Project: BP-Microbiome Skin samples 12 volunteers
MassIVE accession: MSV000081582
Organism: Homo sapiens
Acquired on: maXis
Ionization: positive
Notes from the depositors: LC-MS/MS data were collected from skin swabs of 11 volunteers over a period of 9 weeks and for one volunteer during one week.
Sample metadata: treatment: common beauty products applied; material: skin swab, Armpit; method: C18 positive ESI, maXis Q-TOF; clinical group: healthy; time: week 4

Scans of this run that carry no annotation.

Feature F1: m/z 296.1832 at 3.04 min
Product m/z,RelativeIntensity
102.070,0.909
117.090,1.000
123.118,0.652
139.051,0.515
147.922,0.091
158.997,0.894
181.046,0.515
202.072,0.955
218.042,0.439
219.023,0.576
281.110,0.833
283.170,0.682

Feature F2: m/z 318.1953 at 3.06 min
Product m/z,RelativeIntensity
87.047,0.099
88.979,0.086
89.059,1.000
102.067,0.197
103.073,0.090
116.018,0.122
120.856,0.122
123.120,0.120
124.080,0.227
124.121,0.094
125.033,0.117
130.084,0.099
133.065,0.109
133.086,0.939
134.092,0.109
146.093,0.334
147.097,0.097
155.098,0.268
162.019,0.107
164.102,0.258
177.111,0.862
178.111,0.156
186.118,0.102
199.126,0.084
209.103,0.120
221.137,0.150
225.039,0.122
235.033,0.109
237.110,0.087
239.141,0.087
248.089,0.086
251.050,0.092
277.069,0.105
283.073,0.099
309.196,0.086
318.194,0.181

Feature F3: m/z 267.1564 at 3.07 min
Product m/z,RelativeIntensity
83.084,0.130
84.089,0.139
101.059,0.142
143.096,0.195
154.819,0.215
179.104,0.122
185.137,0.190
205.084,0.176
209.075,0.164
216.059,0.147
231.040,0.054
248.258,0.184
251.148,0.102
267.155,1.000

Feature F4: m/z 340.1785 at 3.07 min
Product m/z,RelativeIntensity
89.060,0.136
89.079,0.051
90.063,0.045
92.081,0.047
101.057,0.060
118.950,0.041
123.080,0.049
133.086,0.148
134.087,0.063
165.098,0.051
166.088,0.096
175.047,0.055
175.091,0.063
177.111,0.053
178.119,0.059
179.038,0.068
189.113,0.052
210.117,0.052
211.109,0.053
221.076,0.043
223.126,0.043
285.134,0.056
308.165,0.048
324.050,0.056
329.686,0.094
330.199,0.060
330.690,0.057
338.153,0.042
338.190,0.045
340.176,1.000

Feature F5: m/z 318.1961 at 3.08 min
Product m/z,RelativeIntensity
87.042,0.320
89.060,0.759
90.064,0.152
102.069,0.202
107.073,0.108
109.073,0.122
111.076,0.124
124.080,0.161
131.072,0.172
133.085,1.000
134.089,0.175
141.063,0.140
142.091,0.159
146.092,0.310
146.115,0.195
151.089,0.113
155.099,0.448
159.112,0.145
162.019,0.232
167.106,0.170
168.107,0.182
168.188,0.168
176.810,0.133
177.111,0.644
178.114,0.149
181.054,0.152
190.090,0.138
190.118,0.154
199.127,0.455
221.141,0.126
222.144,0.138
240.156,0.168
265.165,0.267
278.115,0.147
285.053,0.115
302.138,0.143

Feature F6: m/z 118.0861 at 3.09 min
Product m/z,RelativeIntensity
117.965,0.104
117.993,0.107
118.047,0.102
118.085,1.000

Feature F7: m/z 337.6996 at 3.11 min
Product m/z,RelativeIntensity
89.058,0.675
89.079,0.429
107.071,0.417
117.099,0.264
124.079,0.436
131.086,0.386
133.083,1.000
144.077,0.454
151.104,0.448
153.085,0.478
166.088,0.368
174.046,0.319
177.112,0.300
179.067,0.583
188.104,0.718
201.948,0.300
210.115,0.411
221.141,0.399
232.123,0.288
233.074,0.350
265.162,0.380
276.149,0.423
283.177,0.313
283.214,0.331
285.177,0.436
290.174,0.313
295.187,0.300
300.963,0.356
305.043,0.362
308.898,0.337
318.194,0.350
319.163,0.270
319.188,0.368
329.191,0.711
329.678,0.478
336.196,0.325

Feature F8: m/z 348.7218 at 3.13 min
Product m/z,RelativeIntensity
80.057,0.107
89.060,0.887
102.069,0.115
111.069,0.107
124.083,0.115
131.070,0.200
133.085,0.972
144.076,0.169
146.093,0.159
155.100,0.430
162.023,0.206
163.025,0.104
164.104,0.173
166.090,0.194
168.108,0.101
177.112,1.000
179.048,0.177
179.112,0.099
188.102,0.210
195.122,0.156
199.125,0.331
205.124,0.106
219.122,0.101
221.137,0.487
222.134,0.124
232.135,0.110
243.151,0.282
265.164,0.107
296.181,0.113
310.088,0.180
312.133,0.148
327.203,0.170
333.182,0.120
334.165,0.110
340.206,0.690
340.709,0.152

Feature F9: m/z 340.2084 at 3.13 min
Product m/z,RelativeIntensity
74.911,0.140
87.042,0.149
89.061,0.630
102.067,0.262
117.090,0.106
124.081,0.115
129.084,0.146
131.068,0.124
133.086,0.823
134.089,0.091
135.095,0.138
137.029,0.153
146.093,0.120
146.110,0.120
154.048,0.089
155.101,0.333
164.101,0.113
167.068,0.093
168.110,0.164
175.120,0.109
177.112,1.000
178.111,0.087
197.116,0.137
199.123,0.144
203.145,0.095
221.140,0.224
223.156,0.104
243.152,0.133
254.850,0.093
296.000,0.087
296.678,0.124
304.213,0.104
309.192,0.100
310.073,0.093
325.182,0.126
338.204,0.106

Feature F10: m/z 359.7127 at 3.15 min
Product m/z,RelativeIntensity
89.060,0.599
133.087,0.929
134.091,0.213
142.089,0.201
166.089,1.000
177.111,0.401
178.113,0.191
188.104,0.191
197.129,0.216
210.116,0.531
221.156,0.293
232.133,0.404
232.747,0.198
254.143,0.247
259.088,0.222
261.150,0.228
276.153,0.188
277.092,0.210
284.020,0.207
296.681,0.207
299.179,0.210
303.131,0.198
307.164,0.185
318.708,0.191
330.184,0.198
340.192,0.201
340.710,0.201
351.200,0.781
351.702,0.343
352.204,0.210

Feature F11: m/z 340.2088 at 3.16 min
Product m/z,RelativeIntensity
80.055,0.361
89.061,1.000
90.070,0.266
101.059,0.322
102.069,0.512
123.115,0.210
124.080,0.302
129.082,0.234
131.070,0.210
133.086,0.786
134.085,0.246
142.096,0.226
151.075,0.159
155.099,0.536
161.059,0.218
165.126,0.190
166.096,0.238
168.105,0.508
169.096,0.179
175.075,0.202
177.112,0.968
179.128,0.179
193.122,0.230
201.225,0.190
210.010,0.163
221.140,0.266
222.135,0.182
251.192,0.234
259.950,0.230
277.131,0.182
290.940,0.210
294.306,0.202
296.955,0.167
309.186,0.194
318.190,0.242
338.182,0.246

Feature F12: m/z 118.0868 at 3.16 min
Product m/z,RelativeIntensity
77.891,0.146
118.086,1.000

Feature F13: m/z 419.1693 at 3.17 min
Product m/z,RelativeIntensity
129.102,0.312
159.072,0.299
167.069,0.661
173.058,1.000
174.067,0.271
179.062,0.271
202.906,0.253
205.084,0.851
206.089,0.430
207.069,0.348
207.093,0.262
217.084,0.733
218.085,0.281
219.091,0.258
224.092,0.276
231.082,0.290
233.078,0.285
235.095,0.498
236.105,0.375
259.963,0.299
263.936,0.290
265.104,0.380
265.155,0.267
275.060,0.312
276.077,0.262
291.099,0.258
307.140,0.317
312.131,0.276
313.101,0.294
315.086,0.498
318.091,0.253
318.762,0.294
332.123,0.262
368.135,0.299
371.145,0.362
419.168,0.262

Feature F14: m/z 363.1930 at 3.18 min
Product m/z,RelativeIntensity
80.055,0.143
89.064,0.116
99.079,0.385
107.084,0.150
125.097,0.116
130.053,0.150
131.072,0.109
133.087,0.243
134.101,0.098
144.012,0.118
146.095,0.143
155.074,0.098
155.094,0.161
155.142,0.295
156.110,0.197
162.016,0.118
167.142,0.134
177.035,0.111
177.112,0.220
179.043,0.338
179.059,0.116
185.154,1.000
186.156,0.134
193.114,0.118
199.126,0.177
208.119,0.095
221.142,0.136
237.073,0.102
242.163,0.102
266.133,0.120
304.904,0.095
329.155,0.113
330.133,0.118
346.165,0.127
348.153,0.102
363.190,0.370

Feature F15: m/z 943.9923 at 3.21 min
Product m/z,RelativeIntensity
140.068,0.084
163.081,0.072
181.046,0.074
185.159,0.062
235.003,0.075
279.120,0.078
343.095,0.071
365.132,0.083
370.967,0.071
395.243,0.091
421.018,0.068
430.035,0.078
446.174,0.066
458.830,0.060
459.116,0.059
467.111,0.059
476.090,0.059
496.296,0.056
501.085,0.065
523.122,0.095
530.134,0.062
637.229,0.053
663.021,0.074
743.231,0.072
752.985,0.065
764.671,0.065
769.014,0.057
780.090,0.059
808.160,0.063
831.725,0.089
839.586,0.104
850.200,0.077
902.008,0.091
940.354,0.060
942.385,0.069
943.991,1.000

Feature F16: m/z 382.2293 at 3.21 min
Product m/z,RelativeIntensity
89.060,0.446
89.082,0.244
107.075,0.331
131.074,0.277
133.088,0.814
144.078,0.542
145.078,0.244
148.121,0.281
155.096,0.368
166.090,0.632
177.108,0.388
188.103,1.000
199.126,0.285
210.119,0.864
232.132,0.240
254.140,0.326
261.125,0.269
266.166,0.314
270.699,0.248
276.149,0.260
283.177,0.393
303.022,0.252
318.935,0.248
329.180,0.236
363.233,0.388
364.172,0.231
373.214,0.661
373.716,0.537

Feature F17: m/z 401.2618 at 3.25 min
Product m/z,RelativeIntensity
89.062,0.290
90.063,0.158
102.071,0.204
105.034,0.190
133.084,1.000
155.106,0.156
163.071,0.153
164.103,0.188
166.090,0.370
177.117,0.158
188.102,0.177
199.099,0.180
205.093,0.249
210.118,0.201
232.123,0.161
238.186,0.174
243.151,0.341
249.142,0.150
254.140,0.161
265.159,0.166
271.166,0.263
286.162,0.153
293.137,0.161
313.080,0.177
318.957,0.161
362.213,0.338
362.732,0.185
377.203,0.145
380.058,0.180
381.206,0.180
384.238,0.539
385.238,0.206
392.754,0.156
394.267,0.172
395.230,0.303
398.752,0.169

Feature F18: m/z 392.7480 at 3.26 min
Product m/z,RelativeIntensity
87.040,0.225
89.060,0.378
91.060,0.292
117.095,0.378
122.103,0.344
132.080,0.263
132.986,0.311
133.085,1.000
134.089,0.297
149.020,0.297
159.097,0.239
166.090,0.354
167.040,0.321
170.960,0.244
177.111,0.416
197.118,0.220
199.123,0.431
210.115,0.364
220.851,0.230
221.139,0.359
222.150,0.311
223.138,0.354
232.120,0.349
234.153,0.254
243.152,0.383
263.107,0.239
279.117,0.321
309.191,0.349
351.120,0.502
355.113,0.316
371.220,0.239
378.223,0.340
384.243,0.335
385.237,0.302
391.136,0.230
391.209,0.230

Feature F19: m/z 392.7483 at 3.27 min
Product m/z,RelativeIntensity
87.068,0.231
89.059,0.765
90.063,0.357
111.044,0.211
133.086,1.000
142.087,0.190
144.072,0.204
155.097,0.418
156.103,0.184
162.067,0.214
164.105,0.282
166.091,0.377
167.040,0.211
167.065,0.190
169.050,0.190
177.111,0.867
177.150,0.286
188.103,0.224
196.076,0.235
199.127,0.299
221.135,0.384
243.151,0.381
261.127,0.194
265.165,0.248
270.173,0.218
274.151,0.197
276.152,0.221
293.008,0.245
306.763,0.211
362.223,0.306
369.158,0.190
377.323,0.272
384.232,0.435
384.730,0.391
391.205,0.415

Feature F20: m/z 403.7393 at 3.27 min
Product m/z,RelativeIntensity
89.059,0.779
90.061,0.302
113.062,0.297
114.885,0.333
117.094,0.302
124.077,0.313
128.108,0.297
130.087,0.297
132.929,0.302
133.085,1.000
134.094,0.277
142.094,0.395
166.088,0.344
173.132,0.333
178.115,0.590
188.100,0.708
199.125,0.318
207.105,0.333
210.111,0.379
221.138,0.472
222.144,0.272
224.077,0.338
232.125,0.333
254.141,0.333
276.162,0.344
304.938,0.302
307.059,0.349
326.043,0.287
352.197,0.344
371.224,0.292
384.231,0.580
384.746,0.328
392.761,0.369
395.226,0.559
396.339,0.297
403.736,0.349

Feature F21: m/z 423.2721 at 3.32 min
Product m/z,RelativeIntensity
89.059,0.854
101.063,0.314
133.084,0.644
157.098,0.267
166.088,0.246
177.112,1.000
184.170,0.241
191.072,0.361
193.139,0.293
199.127,0.377
213.179,0.335
221.147,0.340
239.150,0.236
243.154,0.607
254.133,0.424
280.121,0.356
282.187,0.272
294.153,0.236
296.185,0.345
309.964,0.283
322.184,0.351
329.238,0.246
337.207,0.314
358.131,0.351
366.155,0.278
395.733,0.304
396.232,0.351
397.975,0.267
406.240,0.236
406.743,0.309
414.763,0.304
415.270,0.319
417.233,0.298
417.286,0.288
417.753,0.288
421.230,0.251

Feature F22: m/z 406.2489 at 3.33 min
Product m/z,RelativeIntensity
89.060,0.286
102.065,0.549
107.077,0.263
121.027,0.398
133.087,1.000
162.014,0.248
164.108,0.504
173.132,0.233
180.093,0.436
183.130,0.241
184.168,0.323
190.065,0.353
191.975,0.286
197.224,0.331
209.161,0.474
211.132,0.353
220.093,0.271
221.135,0.474
228.085,0.308
243.151,0.579
248.991,0.308
261.773,0.248
264.143,0.248
267.013,0.338
285.060,0.271
285.265,0.233
286.121,0.466
293.097,0.248
333.189,0.173
343.058,0.331
347.153,0.323
360.154,0.398
385.245,0.308
386.202,0.466
398.276,0.248
404.205,0.301

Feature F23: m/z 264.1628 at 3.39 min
Product m/z,RelativeIntensity
104.113,0.244
105.001,0.313
115.073,0.164
122.030,0.403
123.113,0.114
128.079,0.229
138.061,0.323
141.876,0.174
143.098,0.209
143.142,0.293
143.172,0.328
144.146,0.318
145.083,0.229
169.019,0.269
201.155,0.259
203.074,0.284
247.134,1.000
247.181,0.099
247.203,0.174
251.945,0.085
264.162,0.577

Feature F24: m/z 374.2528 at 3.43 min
Product m/z,RelativeIntensity
97.062,0.063
99.096,0.067
107.052,0.094
107.088,0.111
109.102,0.065
119.051,0.090
128.115,0.084
133.083,0.079
135.119,0.063
136.118,0.083
145.054,0.149
149.953,0.069
153.136,0.067
154.095,0.081
156.933,0.062
167.140,0.071
171.136,0.169
172.144,0.057
199.173,0.063
209.086,0.063
213.011,0.058
222.200,0.069
243.123,0.094
245.154,0.061
270.207,0.053
279.064,0.069
297.170,0.095
298.176,0.057
303.163,0.066
317.049,0.071
326.179,0.053
327.217,0.067
332.238,0.045
351.664,0.103
360.181,0.079
374.255,1.000

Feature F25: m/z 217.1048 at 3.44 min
Product m/z,RelativeIntensity
83.089,0.405
91.054,0.282
113.964,0.368
170.176,0.209
173.090,0.191
173.121,0.205
191.072,0.282
193.026,0.105
198.149,0.218
201.112,0.282
217.105,1.000

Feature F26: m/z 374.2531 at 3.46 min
Product m/z,RelativeIntensity
85.030,0.113
97.068,0.065
98.111,0.069
99.076,0.087
111.048,0.059
132.099,0.079
135.114,0.070
144.098,0.055
147.077,0.063
151.040,0.088
153.129,0.049
160.124,0.058
160.991,0.074
167.145,0.075
171.140,0.047
177.114,0.066
179.099,0.072
183.074,0.043
189.195,0.008
193.136,0.078
195.139,0.093
198.807,0.079
206.062,0.061
213.150,0.064
230.026,0.069
247.169,0.061
269.063,0.090
281.017,0.078
297.171,0.058
337.166,0.068
347.801,0.045
374.251,1.000

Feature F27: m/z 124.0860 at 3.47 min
Product m/z,RelativeIntensity
107.071,0.350
124.085,1.000

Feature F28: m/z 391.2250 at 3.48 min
Product m/z,RelativeIntensity
78.016,0.507
97.066,0.464
111.046,0.326
121.101,0.326
123.113,0.341
129.016,0.435
131.070,0.333
133.060,0.457
135.122,0.529
161.054,0.398
179.051,0.427
182.161,0.319
184.111,0.420
187.079,0.435
191.070,0.420
197.194,0.486
201.002,0.326
203.133,0.377
206.073,0.391
213.187,1.000
217.074,0.413
223.049,0.384
241.146,0.326
248.844,0.355
261.147,0.377
271.176,0.319
278.029,0.478
330.054,0.391
331.181,0.341
352.156,0.333
373.168,0.326
373.203,0.413
375.222,0.319
376.223,0.377
389.249,0.580
391.230,0.775

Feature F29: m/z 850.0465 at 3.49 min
Product m/z,RelativeIntensity
125.033,0.268
205.090,0.197
222.141,0.213
228.917,0.331
233.075,0.243
236.962,0.205
245.940,0.239
246.916,0.360
257.931,0.251
265.161,0.184
267.097,0.239
284.121,0.218
319.916,0.222
328.957,0.301
351.083,0.213
364.183,0.310
372.999,0.226
402.102,0.251
416.779,0.201
417.091,0.226
430.695,0.180
457.005,0.239
506.981,0.205
526.925,0.176
544.102,0.209
549.186,0.218
564.984,0.184
580.119,0.197
622.075,0.239
674.315,0.239
675.978,0.205
755.300,0.234
807.997,1.000
809.002,0.335
810.020,0.272
850.049,0.569

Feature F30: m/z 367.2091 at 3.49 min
Product m/z,RelativeIntensity
99.045,0.163
145.062,0.150
157.105,0.201
160.978,0.180
162.032,0.224
164.032,0.139
164.070,0.143
168.038,0.214
179.056,0.082
187.109,0.190
196.098,0.143
210.116,0.201
211.106,0.160
213.748,0.122
220.895,0.153
232.068,0.139
233.059,0.119
233.114,0.187
237.150,0.214
245.154,0.119
251.121,0.282
253.842,0.068
269.190,0.163
306.012,0.102
319.156,0.119
323.156,0.126
333.933,0.194
347.216,0.109
348.224,0.163
349.160,0.136
349.193,0.136
351.172,0.187
365.094,0.197
365.147,0.194
365.391,0.133
367.212,1.000

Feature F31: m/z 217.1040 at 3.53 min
Product m/z,RelativeIntensity
112.984,0.116
115.978,0.139
153.981,0.104
157.085,0.109
217.105,1.000

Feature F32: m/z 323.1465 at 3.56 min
Product m/z,RelativeIntensity
80.947,0.301
147.092,0.411
151.143,0.158
182.093,0.384
198.877,0.418
212.031,0.151
221.090,0.260
247.094,0.110
277.151,0.411
290.069,0.384
304.168,0.288
305.171,0.171
307.080,0.384
321.126,0.267
321.158,0.219
323.148,1.000

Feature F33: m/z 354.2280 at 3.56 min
Product m/z,RelativeIntensity
83.876,0.295
104.110,0.304
115.109,0.240
125.000,0.166
125.102,0.267
175.073,0.147
179.147,0.267
184.073,0.147
191.028,0.295
193.124,1.000
193.153,0.083
194.126,0.350
198.076,0.230
211.132,0.428
233.047,0.175
236.019,0.212
239.138,0.230
245.017,0.203
293.182,0.171
295.187,0.203
303.118,0.083
313.224,0.304
319.227,0.203
333.152,0.207
336.878,0.249
337.221,0.124
351.191,0.166
352.220,0.244
354.231,0.438

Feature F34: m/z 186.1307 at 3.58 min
Product m/z,RelativeIntensity
97.969,0.291
114.960,0.327
117.079,0.164
127.093,0.479
140.065,0.273
143.995,0.339
153.053,0.321
161.976,0.267
163.112,1.000
163.137,0.430
163.945,0.455
164.118,0.303
165.182,0.146
170.020,0.206
177.885,0.382
180.020,0.279
181.951,0.303
182.120,0.333
183.098,0.291
186.132,0.643

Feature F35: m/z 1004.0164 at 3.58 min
Product m/z,RelativeIntensity
86.095,0.211
167.070,0.176
175.036,0.173
275.997,0.173
281.143,0.114
327.178,0.144
327.336,0.117
338.101,0.152
367.072,0.135
377.887,0.129
381.268,0.111
407.108,0.126
422.185,0.100
438.074,0.185
440.895,0.120
472.065,0.109
478.409,0.214
480.237,0.155
512.857,0.150
520.524,0.205
557.097,0.106
650.236,0.132
712.019,0.147
777.200,0.126
862.737,0.129
902.539,0.120
913.165,0.109
921.968,0.106
922.041,0.188
943.982,1.000
945.002,0.487
945.518,0.120
945.567,0.109
946.004,0.100
954.912,0.150
963.155,0.123

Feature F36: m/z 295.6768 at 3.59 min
Product m/z,RelativeIntensity
80.949,0.933
83.087,1.000
85.028,0.811
97.991,0.514
101.059,0.784
120.093,0.608
123.113,0.581
132.098,0.811
134.101,0.676
139.049,0.648
139.065,0.243
143.998,0.554
161.036,0.527
162.021,0.973
174.035,0.865
179.051,0.824
181.108,0.811
207.165,0.689
228.106,0.716
232.923,0.527
235.125,0.554
237.995,0.392
239.088,0.771
239.236,0.676
256.978,0.676
277.214,0.595
279.100,0.905
279.180,0.797
281.146,0.189

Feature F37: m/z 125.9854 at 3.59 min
Product m/z,RelativeIntensity
84.047,1.000
84.960,0.565
102.970,0.811
110.101,0.551

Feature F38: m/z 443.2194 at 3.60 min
Product m/z,RelativeIntensity
99.084,0.178
102.036,0.188
103.878,0.151
106.072,0.168
123.080,0.155
123.115,0.168
130.048,0.178
133.090,0.194
137.040,0.184
177.106,0.197
182.066,0.178
184.073,0.181
185.042,0.168
189.033,0.316
205.118,0.191
208.086,0.220
214.114,0.174
215.043,0.178
226.095,0.352
239.085,0.148
283.110,0.178
286.188,0.171
298.049,0.184
311.113,0.161
328.102,0.151
329.115,1.000
330.122,0.276
331.129,0.164
361.691,0.224
406.823,0.171
423.174,0.211
425.299,0.171
429.174,0.161
441.205,0.352
441.312,0.201
443.214,0.546

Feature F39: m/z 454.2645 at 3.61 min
Product m/z,RelativeIntensity
147.111,0.298
155.160,0.322
168.066,0.083
173.083,0.196
174.085,0.298
174.116,0.286
177.104,0.339
199.100,0.375
228.169,0.208
234.086,0.292
235.070,0.262
238.014,0.196
241.143,0.327
244.961,0.220
250.087,0.393
252.305,0.185
257.003,0.238
263.145,0.292
267.123,0.238
275.875,0.322
284.057,0.363
293.168,0.173
299.925,0.238
305.177,0.125
313.154,0.214
316.002,0.202
339.174,0.322
349.189,0.351
354.009,0.226
407.216,0.375
412.165,0.268
419.099,0.333
437.250,0.202
438.240,0.214
452.258,0.488
454.264,1.000

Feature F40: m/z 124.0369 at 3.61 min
Product m/z,RelativeIntensity
95.046,0.587
124.040,1.000
